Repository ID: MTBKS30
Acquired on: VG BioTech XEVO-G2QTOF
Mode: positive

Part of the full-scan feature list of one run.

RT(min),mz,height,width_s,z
7.76,325.092,3.4e2,1,-
7.77,213.186,1.7e2,2,-
7.77,102.035,1.2e2,1,-
7.77,130.968,1.0e2,3,-
7.78,186.956,1.6e2,1,-
7.78,295.230,1.0e2,2,-
7.78,269.208,2.4e2,6,-
7.79,188.958,1.3e2,1,-
7.79,163.039,2.0e2,4,-
7.79,211.170,1.4e2,1,-
7.80,181.157,2.1e2,4,-
7.80,251.143,1.6e2,2,-
7.80,251.206,1.6e2,4,-
7.80,182.959,1.4e2,2,-
7.80,195.991,1.1e2,6,-
7.81,111.521,2.7e2,2,-
7.81,512.210,1.2e2,1,-
7.81,176.092,1.2e2,3,-
7.82,102.033,1.4e2,6,-
7.82,113.016,2.0e2,3,-
7.82,186.955,1.8e2,1,-
7.82,158.002,1.6e2,1,-
7.82,251.193,1.5e2,5,-
7.82,112.517,1.4e2,1,-
7.82,130.966,1.5e2,3,-
7.82,182.985,1.3e2,3,-
7.83,251.202,1.6e2,1,-
7.83,91.502,1.4e2,1,-
7.83,141.983,1.4e2,1,-
7.83,140.994,1.3e2,5,-
7.84,186.981,2.1e2,4,-
7.84,147.931,1.7e2,5,-
7.84,213.181,1.3e2,1,-
7.84,171.150,1.2e2,2,-
7.84,197.151,1.1e2,2,-
7.84,269.209,2.1e2,4,-
7.85,139.988,3.0e2,4,-
7.85,130.048,1.2e2,4,-
7.89,223.988,2.4e2,2,-
7.89,156.989,1.9e2,4,-
7.89,195.989,1.3e2,2,-
7.89,211.165,1.2e2,3,-
7.89,149.930,1.2e2,6,-
7.89,190.959,1.3e2,6,-
7.90,213.184,1.8e2,2,-
7.90,147.932,1.4e2,3,-
7.90,91.503,1.5e2,3,-
7.90,225.183,1.1e2,2,-
7.91,181.154,1.1e2,2,-
7.91,153.125,1.2e2,2,-
7.92,156.990,1.9e2,4,-
7.92,213.189,1.7e2,2,-
7.92,281.247,2.7e2,1,-
7.92,128.948,1.3e2,2,-
7.92,195.995,1.4e2,3,-
7.92,186.955,1.3e2,2,-
7.92,169.980,1.3e2,1,-
7.93,182.983,1.3e2,2,-
7.93,163.043,1.2e2,2,-
7.93,223.985,1.4e2,6,-
7.94,149.930,1.5e2,2,-
7.95,269.213,2.1e2,3,-
7.95,188.958,1.5e2,3,-
7.95,251.197,1.2e2,2,-
7.95,153.130,1.9e2,1,-
7.96,281.243,2.4e2,2,-
7.96,130.048,1.5e2,3,-
7.96,186.985,1.5e2,3,-
7.96,110.020,2.9e2,4,-
7.96,199.173,1.6e2,5,-
7.97,251.139,1.2e2,2,-
7.98,111.522,2.9e2,5,-
7.98,102.035,1.2e2,5,-
7.98,141.981,1.8e2,1,-
7.98,112.519,1.6e2,4,-
7.98,199.166,1.4e2,4,-
7.98,148.062,1.3e2,2,-
7.98,182.960,1.2e2,4,-
7.99,111.519,3.2e2,4,-
7.99,142.122,1.4e2,1,-
8.00,130.965,1.7e2,2,-
8.00,213.181,1.4e2,3,-
8.00,211.168,1.1e2,3,-
8.00,163.040,1.8e2,3,-
8.00,251.142,1.8e2,1,-
8.00,156.989,1.9e2,1,-
8.00,128.951,1.2e2,2,-
8.01,279.231,1.8e2,4,-
8.01,295.228,1.7e2,2,-
8.01,113.017,1.8e2,1,-
8.01,148.058,1.5e2,3,-
8.01,176.091,1.2e2,1,-
8.01,188.961,1.2e2,2,-
8.02,139.986,2.7e2,8,-
8.02,131.532,1.6e2,3,-
8.02,158.958,3.1e2,3,-
8.03,112.518,1.8e2,3,-
8.03,269.215,1.3e2,3,-
8.03,293.210,1.0e2,3,-
8.06,89.507,1.5e2,2,-
8.06,195.993,1.2e2,3,-
8.06,156.988,2.1e2,3,-
8.06,140.993,1.2e2,3,-
8.06,223.991,2.5e2,1,-
8.06,130.052,1.3e2,4,-
8.06,94.049,1.1e2,3,-
8.06,190.957,1.0e2,3,-
8.07,188.958,1.7e2,7,-
8.07,251.201,1.9e2,4,-
8.08,148.061,1.7e2,1,-
8.08,129.128,1.5e2,4,-
8.08,431.224,1.3e2,2,-
8.08,176.092,1.2e2,2,-
8.08,491.243,1.2e2,2,-
8.09,141.983,1.1e2,2,-
8.10,153.127,1.8e2,2,-
8.10,130.049,1.2e2,2,-
8.10,167.139,1.5e2,3,-
8.11,90.506,3.6e2,6,-
8.11,147.932,1.5e2,3,-
8.11,213.185,1.3e2,2,-
8.12,153.130,1.2e2,1,-
8.12,209.187,1.5e2,1,-
8.12,154.989,1.4e2,2,-
8.12,148.059,1.4e2,2,-
8.12,184.982,3.5e2,2,-
8.12,224.166,1.8e2,2,-
8.12,130.047,1.6e2,2,-
8.13,297.246,1.2e2,2,-
8.13,325.177,1.1e2,2,-
8.14,149.930,1.9e2,2,-
8.14,195.992,1.6e2,4,-
8.14,130.053,1.2e2,4,-
8.14,295.227,1.8e2,1,-
8.14,158.983,1.4e2,1,-
8.15,279.232,2.5e2,1,-
8.15,111.522,3.2e2,2,-
8.15,223.988,2.5e2,2,-
8.15,113.016,2.1e2,2,-
8.15,158.003,1.2e2,3,-
8.15,211.166,1.1e2,4,-
8.16,156.992,1.5e2,2,-
8.16,113.019,1.8e2,2,-
8.16,130.967,1.2e2,4,-
8.16,199.986,1.2e2,3,-
8.17,163.036,1.5e2,4,-
8.17,182.988,1.3e2,1,-
8.17,251.204,2.0e2,3,-
8.17,163.042,1.1e2,3,-
8.18,281.247,2.6e2,2,-
8.18,169.975,1.2e2,4,-
8.18,279.235,1.6e2,1,-
8.18,182.981,1.6e2,1,-
8.19,169.980,1.7e2,2,-
8.19,156.989,1.6e2,6,-
8.19,130.046,1.5e2,3,-
8.19,139.986,2.9e2,3,-
8.19,223.995,1.3e2,1,-
8.20,154.989,1.2e2,3,-
8.23,297.242,2.5e2,4,-
8.23,140.995,1.2e2,3,-
8.24,186.958,1.4e2,3,-
8.24,91.503,2.0e2,5,-
8.24,131.532,1.5e2,6,-
8.24,109.521,1.1e2,5,-
8.25,111.521,3.6e2,5,-
8.26,156.994,1.6e2,2,-
8.26,156.984,1.4e2,3,-
8.26,163.042,1.3e2,1,-
8.26,335.192,1.3e2,2,-
8.26,195.991,1.1e2,4,-
8.26,158.962,3.4e2,2,-
8.26,102.033,1.5e2,3,-
8.27,186.977,2.6e2,2,-
8.27,139.989,2.9e2,4,-
8.27,188.954,1.2e2,2,-
8.27,94.044,1.2e2,1,-
8.28,112.517,1.7e2,5,-
8.28,130.049,3.0e2,2,-
8.28,297.245,1.5e2,2,-
8.28,149.928,1.5e2,4,-
8.28,163.037,1.5e2,1,-
8.28,147.933,1.3e2,3,-
8.28,188.960,1.8e2,1,-
8.29,182.963,1.1e2,3,-
8.29,111.523,2.6e2,2,-
8.29,199.170,2.4e2,2,-
8.29,185.155,1.8e2,2,-
8.29,153.126,1.2e2,5,-
8.29,156.990,1.8e2,1,-
8.29,182.985,1.1e2,1,-
8.30,186.981,2.5e2,10,-
8.30,279.227,1.8e2,3,-
8.30,112.520,2.3e2,2,-
8.30,111.115,1.9e2,1,-
8.30,269.207,1.0e2,1,-
8.31,281.253,2.2e2,1,-
8.31,163.040,2.0e2,2,-
8.31,251.140,1.7e2,7,-
8.31,295.227,1.7e2,3,-
